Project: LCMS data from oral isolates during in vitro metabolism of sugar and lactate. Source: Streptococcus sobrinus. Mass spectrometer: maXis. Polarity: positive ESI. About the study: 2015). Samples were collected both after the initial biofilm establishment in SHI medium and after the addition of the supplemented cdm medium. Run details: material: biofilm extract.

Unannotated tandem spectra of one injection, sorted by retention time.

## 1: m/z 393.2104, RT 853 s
393.2097 100
391.3750 30
390.3713 28
265.9621 10
338.1685 9
208.1022 7
391.1967 6
361.1566 6
226.9625 6
374.2805 6
351.2967 6
391.3108 6
158.9648 6
221.9715 5
339.1867 5
227.0644 5
322.2500 5
330.9610 4

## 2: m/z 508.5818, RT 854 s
508.5793 100
506.4710 8
270.3177 6
464.5243 6
492.5496 5
256.3016 5
469.3432 4
506.5361 4
302.9141 3
378.2374 3
505.5139 3
200.1862 3
505.4520 3
193.0785 3
355.3706 3
140.1413 3
265.9686 3
352.4130 3

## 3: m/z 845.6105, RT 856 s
845.6118 100
150.1299 34
843.5496 31
279.0819 22
734.4860 19
844.0551 19
820.5540 16
785.5880 15
135.1056 15
172.1214 15
217.1151 14
175.1346 14
841.7062 13
841.7618 13
843.7052 13
521.5978 13
605.4820 13
137.1117 12

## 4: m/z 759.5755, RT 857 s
759.5748 100
150.1278 70
647.4393 29
648.4578 16
226.9457 15
151.1315 11
535.3299 11
757.5812 11
405.1874 9
757.7525 9
755.5137 8
156.1795 7
757.4942 7
217.0975 7
263.2430 7
270.3096 7
521.8507 7
135.1048 6

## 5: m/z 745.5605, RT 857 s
745.5584 100
150.1301 25
226.9494 22
633.4323 21
521.3083 20
409.1884 18
116.0531 16
742.5048 15
148.1088 15
522.3040 14
168.0038 14
610.9310 14
633.5618 12
151.1331 12
406.9654 12
270.9851 12
184.0661 11
608.8923 11

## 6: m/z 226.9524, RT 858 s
164.1427 100
166.0683 95
185.1204 92
97.1018 86
172.0899 86
183.0978 86
185.2179 85
170.0792 81
184.2009 81
142.1653 80
158.9670 78
211.1182 78
225.2033 75
170.1686 74
184.1010 71
182.0840 40

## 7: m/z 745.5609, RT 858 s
745.5551 100
150.1279 30
633.4325 22
673.6208 13
172.1154 12
633.4255 12
606.5444 11
742.6013 10
521.3118 10
675.6321 10
184.0740 9
620.4352 9
742.6983 9
634.4318 9
393.1830 8
125.0765 8
129.9916 8
217.1031 8

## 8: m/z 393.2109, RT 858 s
393.2116 100
90.9807 12
158.9587 11
288.9467 11
129.9961 9
170.1556 9
391.3777 9
282.2337 8
289.1700 8
288.1556 7
256.2505 7
376.1308 7
391.1900 7
312.3275 6
391.3265 6
226.9448 4

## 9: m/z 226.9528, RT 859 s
225.1422 100
111.1154 81
158.9698 61
224.1948 60
171.0679 57
184.2038 57
159.0877 54
158.0927 53
112.1205 52
98.9658 50
159.9725 50
197.1132 49
143.0707 38

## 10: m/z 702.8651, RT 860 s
217.1047 100
430.9153 43
150.1266 29
226.9499 28
362.9231 21
218.1075 17
308.2960 15
168.0850 13
310.0212 13
336.2168 13
480.5563 13
700.3828 12
311.3191 12
660.4705 12
256.2614 12
361.1980 12
506.3815 12
197.9705 11

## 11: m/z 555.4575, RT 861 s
555.4557 100
553.4372 26
553.3964 26
553.6102 15
552.6599 14
516.4175 12
552.5654 11
512.5083 11
156.1344 9
174.1191 9
381.0872 9
492.5535 9
268.2970 9
551.6299 9
227.1876 8
379.9187 8
552.5109 8
185.1284 8

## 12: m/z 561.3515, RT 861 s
558.5567 100
559.5615 87
310.3105 64
150.1256 54
559.4785 46
559.3865 40
561.3469 37
558.4940 30
312.3227 29
151.1322 26
524.2894 21
125.0719 20
372.2653 20
287.1664 19
287.0315 19
491.0220 19
173.1383 18
549.4469 18

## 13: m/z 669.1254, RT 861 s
667.4525 100
150.1272 7
669.1234 5
226.9515 5
666.5968 4
667.0983 4
667.5689 3
667.2272 3
667.6133 3
312.2994 3
173.0788 2
189.1371 2
431.9091 2
665.5076 2
648.6464 2

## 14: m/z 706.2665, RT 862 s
150.1274 100
384.1498 51
706.2570 43
703.4596 25
151.1319 23
456.1678 22
430.9146 21
270.3189 20
352.1723 20
704.2554 19
704.6132 19
664.3733 17
704.4721 17
156.1392 15
239.9764 15
704.5933 14
283.1838 14
495.2780 14

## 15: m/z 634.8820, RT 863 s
150.1278 100
226.9509 26
158.9637 21
430.9135 21
135.1017 20
151.1295 19
632.5659 17
632.5231 13
632.4688 13
398.2447 10
419.2843 9
362.9250 8
400.2495 8
246.0946 7
283.2622 7
319.1490 7
498.9076 7
172.1265 7

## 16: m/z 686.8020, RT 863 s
686.8010 100
150.1270 61
226.9489 16
667.7853 15
480.1990 14
362.9209 12
668.1472 12
482.1980 11
667.4589 11
136.1165 10
684.6122 9
216.9212 9
662.4666 9
651.3976 8
263.2393 8
325.2111 8
447.3648 8
135.1080 8

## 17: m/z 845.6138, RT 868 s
845.6071 100
785.5887 19
674.4725 17
207.1009 15
226.9551 14
520.5765 14
150.1268 13
279.0887 12
735.4983 11
777.5428 11
775.5370 10
842.6562 10
233.0747 10
561.3397 10
673.4576 10
733.4601 10
515.3779 9
562.3271 9

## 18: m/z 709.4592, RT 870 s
150.1262 100
687.1359 28
686.7946 21
151.1305 17
687.4647 14
645.6121 14
437.8820 12
226.9528 12
706.4586 11
586.4951 11
687.1996 11
556.8478 10
458.1681 10
687.7892 10
136.1068 10
706.2576 10
175.0370 10
184.1686 10
